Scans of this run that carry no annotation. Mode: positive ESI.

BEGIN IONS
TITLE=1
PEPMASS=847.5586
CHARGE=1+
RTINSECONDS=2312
298.9902 100
770.5156 54
829.5526 53
517.2830 50
552.5007 48
703.4592 47
519.1566 32
587.5389 30
788.6200 26
429.2283 20
591.2430 19
611.4753 16
313.3243 15
662.5662 15
219.0671 12
787.5325 12
593.2799 11
509.3099 10
293.2419 10
830.7236 9
549.5574 9
605.4818 9
521.3461 9
812.7218 8
547.3849 8
535.2430 7
623.5822 7
565.2314 6
END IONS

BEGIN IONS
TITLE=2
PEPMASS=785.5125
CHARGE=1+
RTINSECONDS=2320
475.2591 100
649.5233 31
767.4680 25
503.2180 23
339.2716 22
293.1594 19
529.3972 17
457.1952 15
726.5490 15
349.1579 15
265.1613 14
517.2926 11
367.2463 10
321.2914 9
211.0630 9
311.2365 9
303.3254 9
447.2425 7
184.0474 7
429.1343 6
631.5339 6
473.2561 6
201.1264 6
521.1790 6
331.3009 5
223.1387 5
239.1808 5
251.1722 5
END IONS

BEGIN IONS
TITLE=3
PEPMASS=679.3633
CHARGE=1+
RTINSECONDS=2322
605.4260 100
581.4366 63
662.7030 59
593.4438 54
647.0652 53
618.8448 46
637.2795 45
676.3373 44
661.0140 34
594.6191 32
525.8914 32
545.3648 31
585.6309 30
670.2985 30
672.1932 30
519.5507 27
184.9696 26
559.3644 25
652.7097 23
619.9577 22
394.0264 20
589.4999 17
650.3276 16
423.2667 15
543.5952 12
439.5091 11
466.4438 11
517.3990 11
END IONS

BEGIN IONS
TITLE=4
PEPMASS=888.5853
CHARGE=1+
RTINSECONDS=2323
870.5448 100
801.5934 83
879.2278 58
456.4682 53
829.5892 39
832.5217 32
814.4805 31
828.3494 31
844.5079 25
743.4630 22
455.6512 22
701.6432 20
685.7318 16
825.3293 16
871.4590 14
803.9170 13
879.9858 13
818.2358 13
634.6354 13
631.9343 12
802.3154 12
842.7604 12
742.6772 12
710.2205 12
606.3530 12
852.9034 11
745.0938 11
788.2383 11
END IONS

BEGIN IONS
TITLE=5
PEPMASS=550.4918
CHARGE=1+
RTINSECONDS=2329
532.4807 100
396.4125 15
533.3114 12
237.2183 8
507.4010 5
394.4176 5
395.4678 5
238.2376 5
221.1369 4
239.2573 4
369.1259 4
240.2008 4
295.1873 3
219.2346 3
135.0573 3
314.3346 2
443.1178 2
313.3663 2
494.3390 2
END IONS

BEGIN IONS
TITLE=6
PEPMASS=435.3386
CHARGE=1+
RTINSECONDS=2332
98.9843 100
210.9499 12
165.1023 7
212.9472 5
208.9527 4
149.0231 4
150.0267 3
END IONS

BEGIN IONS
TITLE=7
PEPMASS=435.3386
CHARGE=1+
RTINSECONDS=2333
322.8697 100
435.3330 68
320.9026 35
324.9244 34
277.1314 14
291.1425 12
290.1449 11
417.3238 11
141.0818 10
127.0649 10
276.1546 10
210.8515 8
142.1215 7
323.8797 7
128.1277 6
289.2626 6
275.0681 5
212.8696 4
321.9982 4
309.1841 3
99.0841 3
295.1797 3
208.8969 3
308.1880 3
143.1778 3
85.1168 2
418.2281 2
END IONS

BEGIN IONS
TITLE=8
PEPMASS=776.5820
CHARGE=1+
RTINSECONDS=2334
184.0295 100
776.5874 51
758.5509 19
653.2375 8
717.4409 6
614.5320 4
184.8064 3
557.2655 3
494.2477 2
524.1167 2
733.5248 2
442.4482 2
738.6066 2
END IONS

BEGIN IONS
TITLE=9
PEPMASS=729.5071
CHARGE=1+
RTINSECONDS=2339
184.0730 100
511.2648 23
339.2894 20
185.0767 18
155.0106 17
311.2580 11
512.2757 8
146.9824 5
255.1293 5
546.4473 5
195.0211 4
104.1063 4
714.4104 4
217.1904 4
467.1362 4
479.4971 4
117.8779 4
460.9967 4
162.8106 4
495.2139 3
365.7376 3
180.9770 3
500.3070 3
282.3514 3
150.1528 3
418.2422 3
END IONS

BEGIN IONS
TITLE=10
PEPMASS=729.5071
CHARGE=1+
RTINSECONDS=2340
511.3470 100
711.6781 97
670.4810 60
339.2866 47
311.3318 28
669.4598 27
714.3470 26
631.6360 25
629.4589 25
668.3833 21
709.4724 20
687.4893 19
512.2747 19
684.9530 19
656.4137 17
410.9261 17
697.4652 16
655.5665 16
721.7548 15
575.6690 13
360.1802 12
609.5662 12
227.0885 11
549.6614 11
285.3170 11
673.3750 10
630.3942 10
490.2766 10
END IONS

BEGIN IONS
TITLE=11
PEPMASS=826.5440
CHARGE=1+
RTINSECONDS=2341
808.5890 100
767.6315 44
184.0457 34
508.3221 22
739.5723 18
606.5585 12
488.3960 12
610.4636 11
809.9146 9
805.2070 9
522.2936 9
790.5648 8
646.4442 7
512.2290 7
530.3063 7
575.5541 7
665.6342 6
771.3734 6
565.8187 6
766.5149 6
582.2815 6
794.3424 6
641.4822 6
743.0979 6
607.8788 6
728.7474 5
654.4985 5
732.3861 5
END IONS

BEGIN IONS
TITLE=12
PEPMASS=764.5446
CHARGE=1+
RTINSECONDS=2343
623.5378 100
746.5048 60
184.0449 29
666.5718 19
579.6866 13
705.6547 12
401.2306 11
747.4067 10
703.7427 7
185.0901 6
339.3522 6
706.6024 6
577.2697 5
476.5057 5
732.5284 5
679.1444 4
683.3815 3
475.5679 3
581.5988 3
728.6460 3
267.1858 3
575.5791 3
755.1731 3
704.6241 3
742.5747 3
737.4839 3
590.6792 3
498.2468 3
END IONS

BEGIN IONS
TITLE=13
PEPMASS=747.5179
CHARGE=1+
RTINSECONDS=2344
184.0151 100
729.3673 10
687.5752 7
711.6284 6
364.3036 4
728.5470 4
649.7830 4
686.8689 4
547.4196 3
692.5878 3
662.4316 3
216.9714 2
506.3907 2
622.3570 2
563.5621 2
546.2693 2
END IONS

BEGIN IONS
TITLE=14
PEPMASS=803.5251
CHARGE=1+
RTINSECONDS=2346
184.0731 100
339.2892 44
311.2369 13
185.0768 12
385.2731 12
803.5200 9
293.2265 6
269.2263 3
155.0105 2
125.0002 2
END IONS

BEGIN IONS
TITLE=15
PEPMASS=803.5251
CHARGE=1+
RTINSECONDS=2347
785.5801 100
339.2413 68
385.3895 28
311.2554 21
184.0204 19
293.2277 15
649.5914 13
465.3062 12
475.3368 11
729.6508 7
662.8104 6
786.4573 5
711.4805 5
745.4773 4
185.0850 4
705.5615 4
575.6475 3
747.3794 3
543.4969 3
503.3475 3
337.3001 2
269.2325 2
645.8539 2
447.2929 2
744.5890 2
227.2856 2
END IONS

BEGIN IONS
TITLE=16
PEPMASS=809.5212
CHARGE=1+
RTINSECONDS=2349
184.0730 100
185.0767 11
626.5284 10
146.9821 9
106.8840 3
124.9999 3
481.2104 3
715.8170 3
414.2400 3
366.8901 3
761.9224 3
520.2909 3
433.1625 3
211.9714 3
308.1744 2
289.3288 2
478.2352 2
103.0593 2
301.7230 2
180.2263 2
90.0581 2
END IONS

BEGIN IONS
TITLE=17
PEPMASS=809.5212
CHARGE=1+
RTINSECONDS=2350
750.6147 100
791.5304 57
724.6658 17
481.3371 16
453.1548 16
749.6692 15
184.0218 13
751.6625 12
516.2307 12
695.9805 12
711.8333 11
762.5433 10
610.5508 9
706.2518 9
479.2144 9
412.2113 8
624.8158 8
455.3717 7
673.5677 7
792.6240 7
604.9779 6
779.6744 6
720.9790 6
372.3855 6
668.6835 6
800.7188 6
427.3675 6
582.7889 5
END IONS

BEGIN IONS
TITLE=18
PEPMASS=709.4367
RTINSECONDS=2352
184.0731 100
526.4598 17
185.0768 14
650.4493 10
146.9817 7
262.2526 6
186.0766 4
128.0718 2
630.9176 2
200.1752 2
520.6978 2
578.1556 2
267.1437 2
370.7696 2
END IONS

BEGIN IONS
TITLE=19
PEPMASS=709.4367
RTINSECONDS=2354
650.4305 100
563.6619 44
225.1546 37
690.7384 34
547.6493 25
323.9552 25
611.5711 24
482.5630 24
500.1911 20
623.7385 20
626.3606 19
479.9379 18
590.4601 16
435.1382 16
497.3411 16
564.5235 12
651.7728 12
691.5938 11
681.1854 10
528.9327 9
245.0502 9
702.5374 9
665.6908 8
567.6766 8
585.3248 8
649.5990 7
383.2312 6
520.5970 6
END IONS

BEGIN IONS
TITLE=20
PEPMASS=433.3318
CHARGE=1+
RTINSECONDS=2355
289.1050 100
275.0496 94
141.0716 56
127.0905 49
307.2259 25
293.0923 19
320.9032 17
85.1067 17
322.9807 12
148.9282 9
287.9810 5
322.0300 2
318.9262 2
END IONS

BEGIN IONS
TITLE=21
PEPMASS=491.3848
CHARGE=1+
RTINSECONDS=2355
473.4282 100
474.4878 38
433.2940 29
434.9967 29
155.0823 24
446.5289 20
376.3057 19
445.4170 17
297.3230 13
431.4207 11
295.2734 11
377.4394 11
417.3988 11
455.1937 10
432.3322 9
471.3254 9
341.1932 9
149.1707 7
287.2205 6
359.3604 6
367.2796 6
251.2713 5
462.0204 5
357.0924 5
243.2536 4
199.0967 4
333.3006 4
289.0351 4
END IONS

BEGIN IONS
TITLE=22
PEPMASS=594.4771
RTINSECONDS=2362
104.1071 100
594.4762 76
105.1104 27
184.0730 14
185.0770 4
125.0001 3
END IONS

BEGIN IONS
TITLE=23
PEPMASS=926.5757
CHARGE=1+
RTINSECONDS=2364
908.7544 100
841.5958 97
666.6760 91
867.6405 46
880.6942 36
896.6882 32
765.6417 31
665.4863 29
895.0251 25
770.5503 23
792.5088 22
667.5284 22
924.0049 21
764.5110 21
634.5101 21
909.7860 20
865.3193 16
807.6206 14
622.0977 14
578.1306 13
498.4713 12
605.3102 12
602.4354 12
806.7150 12
822.7015 12
780.7368 12
785.8428 11
835.4938 11
END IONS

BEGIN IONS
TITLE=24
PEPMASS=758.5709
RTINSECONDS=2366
184.0031 100
740.5598 61
573.4678 33
617.6371 29
503.1764 18
699.5181 16
280.9601 15
697.4904 13
429.0827 10
341.0243 4
355.0860 3
504.1808 3
698.6453 3
700.5377 2
END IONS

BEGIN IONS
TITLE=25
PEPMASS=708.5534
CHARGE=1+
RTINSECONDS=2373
482.3972 100
585.6085 26
590.2658 19
690.4695 19
650.3700 18
500.1115 13
673.3804 10
563.6859 10
528.5719 8
692.6193 8
391.4427 8
411.3422 7
398.6765 6
255.2055 5
464.4875 5
701.3738 4
347.2603 3
570.8639 3
184.1053 2
END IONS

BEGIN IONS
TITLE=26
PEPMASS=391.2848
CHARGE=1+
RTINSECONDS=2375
279.1624 100
149.0042 85
113.0559 29
166.9744 25
260.9614 24
373.3215 13
71.0756 9
374.3024 5
333.2797 4
331.2388 4
251.1061 3
347.1703 3
END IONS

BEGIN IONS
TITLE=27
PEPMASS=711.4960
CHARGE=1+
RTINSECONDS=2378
575.5115 100
475.2739 95
210.9446 33
576.5342 33
265.1919 27
449.3810 26
154.9933 25
237.1507 21
303.2317 21
393.3032 19
301.2466 18
447.2354 17
391.2733 17
339.2956 16
375.2019 16
455.2730 14
401.2695 14
247.2099 13
476.3123 11
419.3195 11
319.2161 10
275.1995 10
245.1839 10
457.2339 10
321.3159 9
263.1686 8
285.2328 8
501.4624 8
END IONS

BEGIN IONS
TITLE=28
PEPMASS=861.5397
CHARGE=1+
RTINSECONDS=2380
601.6016 100
843.6630 77
600.6364 67
599.6354 58
519.6107 30
802.7080 27
537.5597 26
523.4692 25
518.3129 25
840.9425 17
677.0331 15
619.5020 14
751.2059 14
521.4005 13
577.2665 13
522.2103 12
844.6605 11
527.6189 10
259.2380 10
535.3505 9
826.1886 8
691.3777 8
693.8042 8
715.3615 8
847.6989 8
476.4101 8
361.3547 8
565.5668 7
END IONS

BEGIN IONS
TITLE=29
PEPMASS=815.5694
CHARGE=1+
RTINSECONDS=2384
415.4743 100
423.3133 94
671.4094 58
741.5470 51
797.5673 45
755.4658 39
186.0047 29
576.3289 25
503.1291 25
679.6339 25
651.2802 23
379.2375 19
719.2961 17
424.1356 17
687.2471 14
429.3347 10
574.5522 10
803.4535 9
338.3445 9
557.2642 6
420.8116 4
END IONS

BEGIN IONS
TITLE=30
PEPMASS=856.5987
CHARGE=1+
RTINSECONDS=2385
184.0419 100
838.6089 35
797.6528 26
283.0431 17
671.6793 12
839.6945 8
695.4797 6
694.7063 5
769.5601 5
449.7715 5
711.5215 4
770.3093 4
596.5502 4
796.3268 3
575.5616 3
699.7769 3
751.7073 3
715.7450 3
490.5772 3
714.7698 3
771.4081 3
648.6723 3
229.2487 3
572.5010 3
821.7236 2
595.2440 2
796.9901 2
702.9987 2
END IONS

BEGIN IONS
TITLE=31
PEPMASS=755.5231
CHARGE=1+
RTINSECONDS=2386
737.5919 100
337.2556 50
681.4838 32
738.5393 26
663.5082 21
184.0007 20
697.5629 18
682.4092 16
339.2742 16
601.5091 12
555.5228 10
546.9987 8
417.1313 7
569.4576 7
664.4886 6
696.7335 5
602.6020 4
698.4786 4
570.5361 4
615.5439 4
453.4496 4
739.3582 3
401.3423 3
509.5920 3
558.5289 3
532.3347 3
696.0292 3
263.2706 3
END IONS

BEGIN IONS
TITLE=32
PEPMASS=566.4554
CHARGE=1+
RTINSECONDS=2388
566.4582 100
548.6253 27
489.5828 12
184.0482 9
510.3080 6
549.3810 5
530.3798 4
506.5143 4
383.4366 4
428.2455 4
507.6850 4
415.2096 3
488.3117 2
547.4829 2
225.2570 2
531.6469 2
521.5557 2
505.4740 2
141.9542 2
504.3007 2
469.3159 2
426.1444 2
539.0074 2
386.8795 2
380.2190 1
523.3604 1
267.3240 1
220.1396 1
END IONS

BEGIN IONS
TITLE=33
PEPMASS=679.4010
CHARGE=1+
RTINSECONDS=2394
621.3465 100
184.0731 65
537.1338 45
185.0770 11
415.1810 10
479.0783 7
285.0064 5
679.4108 5
225.0665 5
436.1716 4
672.4299 4
456.7199 3
106.8899 3
183.8255 3
106.0971 3
642.5962 3
261.1075 3
618.0549 3
111.0387 3
103.8596 3
380.2593 3
350.1395 3
646.4818 3
155.9140 3
345.3303 3
END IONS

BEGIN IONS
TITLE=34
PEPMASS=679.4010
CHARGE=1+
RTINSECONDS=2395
537.2503 100
662.7126 19
663.5695 10
312.2748 8
636.3136 7
556.3769 7
530.5317 6
519.6978 6
552.7169 6
572.3904 6
619.5740 6
516.8461 6
656.6504 5
453.3752 5
360.3998 4
600.7172 4
622.5698 4
423.4752 4
402.1064 4
425.2868 3
443.3590 3
184.0962 3
262.1590 3
367.0816 3
661.6132 3
544.5577 3
218.0409 3
252.1991 2
END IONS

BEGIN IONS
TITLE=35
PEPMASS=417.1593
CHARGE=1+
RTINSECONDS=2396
417.1626 100
361.0469 93
279.0346 63
304.9229 30
215.0259 21
222.9758 17
228.9641 15
335.1287 11
159.1049 4
399.3794 4
271.2397 3
164.9430 3
147.0310 3
192.9775 2
187.0805 2
204.9833 2
189.1871 2
END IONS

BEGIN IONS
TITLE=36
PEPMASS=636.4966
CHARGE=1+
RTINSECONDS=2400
581.2994 100
184.0061 70
353.2032 11
525.2960 5
491.5270 4
582.4522 2
592.5547 2
END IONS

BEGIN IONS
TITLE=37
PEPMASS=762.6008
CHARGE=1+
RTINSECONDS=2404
744.6367 100
184.0246 52
476.3987 17
475.2543 17
577.5640 16
621.5896 8
339.3314 5
185.0623 4
270.1900 3
269.1849 3
745.5149 3
340.2463 3
186.0628 2
664.3541 2
END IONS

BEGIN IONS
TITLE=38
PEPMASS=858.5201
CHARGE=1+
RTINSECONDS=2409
283.0186 100
184.0730 30
576.5062 22
284.0221 16
598.4879 4
575.5033 4
265.0086 3
262.2528 3
203.0523 2
95.0857 2
END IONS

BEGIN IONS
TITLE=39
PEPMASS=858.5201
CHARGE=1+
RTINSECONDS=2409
282.9662 100
598.5173 69
576.5447 35
283.9426 18
597.5126 15
575.5583 7
616.5105 7
840.5706 6
516.4937 4
183.9930 3
265.0411 3
534.5765 3
696.5781 3
END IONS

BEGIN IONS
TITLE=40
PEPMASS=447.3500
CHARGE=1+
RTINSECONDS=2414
307.1366 100
289.0747 48
141.0619 46
85.1152 13
99.0815 6
166.9414 6
149.0619 3
END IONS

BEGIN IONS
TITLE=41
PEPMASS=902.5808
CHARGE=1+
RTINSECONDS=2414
286.9901 100
184.0729 49
461.2035 11
485.2012 9
463.2274 8
817.4861 6
212.2454 6
305.0004 6
120.0920 5
103.0640 5
493.1308 5
213.0268 5
509.0976 5
268.9777 5
111.8956 5
163.8489 5
291.9658 5
668.4168 5
130.1121 4
890.2801 4
END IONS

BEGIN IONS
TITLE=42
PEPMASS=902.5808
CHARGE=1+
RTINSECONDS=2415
287.0264 100
817.5687 88
884.5916 68
717.7325 30
885.5621 20
842.6121 16
741.5168 14
775.5250 14
731.6310 13
659.6027 12
525.4844 12
779.6113 11
645.1415 11
713.3560 11
818.3998 11
866.3851 10
740.6110 10
855.6139 10
841.7852 9
560.5688 9
685.2015 9
608.3311 9
695.5868 9
733.9156 9
603.3677 9
640.0695 8
828.6051 8
843.7861 8
END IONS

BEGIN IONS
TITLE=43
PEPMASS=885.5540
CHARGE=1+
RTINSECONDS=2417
184.0732 100
625.5184 23
185.0771 10
369.2792 10
313.2718 5
339.2883 5
313.2581 5
731.5450 4
269.2270 3
287.2381 3
343.2650 3
283.0197 2
125.0001 2
569.4958 2
END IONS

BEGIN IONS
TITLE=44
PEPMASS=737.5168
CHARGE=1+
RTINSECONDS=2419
601.5443 100
475.2710 51
301.1863 33
319.2786 32
263.1312 29
265.2735 25
602.5767 24
455.2451 23
583.5909 23
303.1907 22
245.1501 18
527.4783 16
681.4792 15
457.2418 15
401.2856 15
211.0314 14
154.9223 14
419.3024 12
321.2504 12
283.1576 11
339.3379 10
719.4918 10
184.0684 9
399.2316 8
191.1243 7
189.1282 7
565.5930 6
473.3228 6
END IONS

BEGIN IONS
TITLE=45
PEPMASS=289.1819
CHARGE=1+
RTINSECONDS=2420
271.3000 100
228.1823 40
231.2433 34
225.1241 29
106.0764 28
243.2686 21
205.2375 21
248.0516 19
229.1671 16
279.8197 16
253.1835 15
235.2814 13
97.1103 11
227.2068 8
201.1346 7
200.0950 6
219.2411 6
257.0573 5
245.2675 4
134.0974 4
99.0995 4
105.0431 3
END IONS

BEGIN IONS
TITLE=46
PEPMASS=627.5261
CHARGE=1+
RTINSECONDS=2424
340.2351 100
341.2744 71
339.2867 58
270.2362 10
269.2306 7
395.2834 6
186.1037 5
344.2588 4
265.2248 4
345.1032 3
394.4168 3
609.4511 3
368.2806 3
225.1053 3
243.2511 3
158.0633 3
205.2093 3
260.2437 3
570.8673 2
567.4579 2
571.6924 2
321.2695 2
285.3143 2
END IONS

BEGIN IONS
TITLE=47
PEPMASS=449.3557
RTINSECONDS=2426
309.1532 100
308.2264 95
431.3893 65
141.0836 51
142.1844 44
291.1541 38
290.2051 33
289.1785 27
307.1973 16
99.1180 11
143.0886 10
313.2740 9
432.2641 7
86.1173 6
221.2105 5
391.4124 5
393.1799 4
383.4116 4
337.2438 4
150.0075 4
167.0031 4
295.1154 4
167.9375 4
329.3649 4
440.8089 3
415.3685 3
432.9687 3
149.0175 3
END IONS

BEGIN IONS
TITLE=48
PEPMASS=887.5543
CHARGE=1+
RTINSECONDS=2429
627.7172 100
869.4485 53
626.9442 26
625.6002 17
813.3569 15
549.2028 13
853.6182 12
860.3768 10
844.0366 9
544.7017 8
615.5322 8
733.6823 8
796.5146 8
547.4879 8
475.3114 8
831.5552 8
183.9802 8
459.4869 8
875.2246 7
623.5142 7
678.9836 7
646.2322 7
630.7628 6
871.7128 6
565.2200 6
791.5598 6
851.7783 6
605.3383 6
END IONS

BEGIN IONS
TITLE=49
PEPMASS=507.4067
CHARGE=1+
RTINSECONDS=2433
451.2199 100
489.5781 94
447.2769 35
338.2476 24
449.4376 23
497.3972 21
463.0362 19
119.1475 15
477.4322 15
349.2964 14
475.4290 13
345.2650 13
393.3918 12
311.0175 11
471.0287 11
490.4630 10
472.5226 10
481.0003 10
184.1052 10
148.0513 10
488.2868 10
503.0056 9
297.3462 9
357.3789 8
436.5043 8
431.3736 8
289.1626 7
256.1392 7
END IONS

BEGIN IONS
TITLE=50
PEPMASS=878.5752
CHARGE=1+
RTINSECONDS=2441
184.0731 100
286.9891 22
617.9778 5
243.7904 5
207.9202 5
444.0826 5
341.9839 5
626.4893 4
END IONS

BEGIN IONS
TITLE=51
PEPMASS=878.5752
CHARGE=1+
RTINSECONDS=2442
860.7162 100
286.9418 81
823.4417 69
675.6265 58
863.1467 53
752.5671 52
818.3220 48
510.3909 39
698.3749 39
861.6564 39
541.2880 36
745.8423 35
677.7610 32
348.1539 29
751.3530 29
623.5385 26
750.2317 23
834.7050 15
172.9931 13
694.4305 12
471.0953 11
850.5856 11
462.4562 10
203.9887 10
841.9634 9
733.9465 8
END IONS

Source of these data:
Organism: Homo sapiens
Acquired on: LTQ Orbitrap Velos
Sample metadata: extract: MPLEx chloroform/methanol, organic phase (lipids); strain: Calu-3; method: lipidomics LC-MS/MS, positive mode, C18 column, LTQ Orbitrap Velos; time: 36 h; treatment: mock infection; material: cultured lung cells, lipid extract
Dataset: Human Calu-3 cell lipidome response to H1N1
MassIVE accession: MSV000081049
